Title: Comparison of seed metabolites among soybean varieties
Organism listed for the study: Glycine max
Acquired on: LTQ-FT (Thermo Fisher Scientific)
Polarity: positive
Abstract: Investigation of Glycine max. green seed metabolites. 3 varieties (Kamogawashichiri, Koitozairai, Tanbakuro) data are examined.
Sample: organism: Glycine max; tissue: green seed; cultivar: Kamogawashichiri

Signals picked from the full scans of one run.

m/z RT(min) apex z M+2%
392.466 35.15 1.6e3 - -
773.635 35.15 1.5e3 - -
980.592 35.15 1.5e3 - -
773.650 35.15 1.4e3 - -
966.279 35.15 1.3e3 - -
981.692 35.19 6.6e3 - -
774.352 35.19 3.9e3 - -
966.474 35.19 3.4e3 - -
773.576 35.19 3.3e3 - -
1118.690 35.19 2.9e3 - -
966.500 35.19 2.8e3 2 -
966.404 35.19 2.4e3 - -
392.472 35.19 2.0e3 - -
235.184 35.19 1.9e3 - -
785.017 35.19 1.5e3 2 -
773.377 35.22 3.5e3 - -
714.482 35.22 2.9e3 - -
773.489 35.22 2.8e3 - -
714.574 35.22 2.6e3 - -
707.465 35.22 1.9e3 - -
810.327 35.22 1.7e3 - -
774.108 35.22 1.5e3 - -
966.750 35.26 2.7e3 - -
1101.532 35.26 2.1e3 - -
714.530 35.26 1.7e3 - -
963.250 35.30 6.2e3 - -
910.491 35.30 2.3e3 - -
784.396 35.30 1.5e3 - -
811.376 35.30 1.4e3 - -
376.024 35.34 3.0e3 - -
236.184 35.34 2.8e3 - -
376.018 35.34 2.5e3 - -
951.845 35.34 2.2e3 - -
893.231 35.34 2.0e3 - -
304.640 35.34 1.8e3 - -
378.050 35.34 1.3e3 - -
1142.146 35.38 5.5e3 - -
1141.745 35.38 4.8e3 - -
1189.804 35.38 3.9e3 - -
893.912 35.38 2.5e3 - -
893.628 35.38 2.4e3 - -
1101.789 35.38 2.3e3 - -
893.307 35.38 2.1e3 3 -
297.819 35.38 1.9e3 - -
966.587 35.38 1.4e3 - -
1339.733 35.41 5.5e3 2 -
446.761 35.41 4.3e3 - -
446.713 35.41 3.6e3 - -
1142.550 35.41 3.3e3 - -
446.990 35.41 3.2e3 - -
215.850 35.41 2.2e3 - -
1141.949 35.45 5.6e3 - -
1189.555 35.45 3.6e3 2 -
446.750 35.45 3.3e3 2 -
963.651 35.45 3.2e3 - -
266.233 35.45 2.7e3 - -
743.439 35.45 2.2e3 - -
1101.643 35.45 1.8e3 - -
893.342 35.45 1.8e3 - -
1102.617 35.45 1.6e3 - -
963.449 35.48 6.2e3 - -
784.929 35.48 3.1e3 - -
810.395 35.48 2.4e3 - -
773.123 35.48 2.0e3 3 -
773.523 35.52 3.0e3 - -
1119.644 35.52 1.8e3 - -
773.212 35.52 1.5e3 - -
810.826 35.52 1.3e3 - -
1118.775 35.56 2.6e3 - -
773.175 35.56 2.6e3 - -
966.223 35.56 2.5e3 - -
785.379 35.56 1.9e3 - -
304.634 35.56 1.8e3 - -
773.160 35.61 5.7e3 1 -
1123.596 35.61 1.5e3 - -
784.889 35.61 1.3e3 - -
966.845 35.61 1.2e3 - -
236.184 35.65 3.2e3 - -
378.039 35.65 3.1e3 - -
476.267 35.65 2.6e3 - -
609.242 35.65 1.5e3 - -
476.288 35.69 4.0e3 - -
476.261 35.69 3.6e3 - -
980.911 35.69 3.5e3 - -
1030.719 35.69 1.9e3 - -
1306.918 35.69 1.7e3 - -
1139.701 35.69 1.6e3 - -
785.313 35.69 1.6e3 - -
966.053 35.69 1.2e3 2 -
540.947 35.73 3.8e3 - -
551.853 35.73 1.5e3 - -
773.592 35.77 2.4e3 - -
980.624 35.77 2.4e3 - -
773.774 35.77 2.0e3 - -
773.393 35.77 2.0e3 - -
773.976 35.77 2.0e3 - -
980.976 35.77 1.7e3 - -
772.907 35.77 1.5e3 - -
785.067 35.77 1.5e3 - -
1494.655 35.81 2.8e3 - -
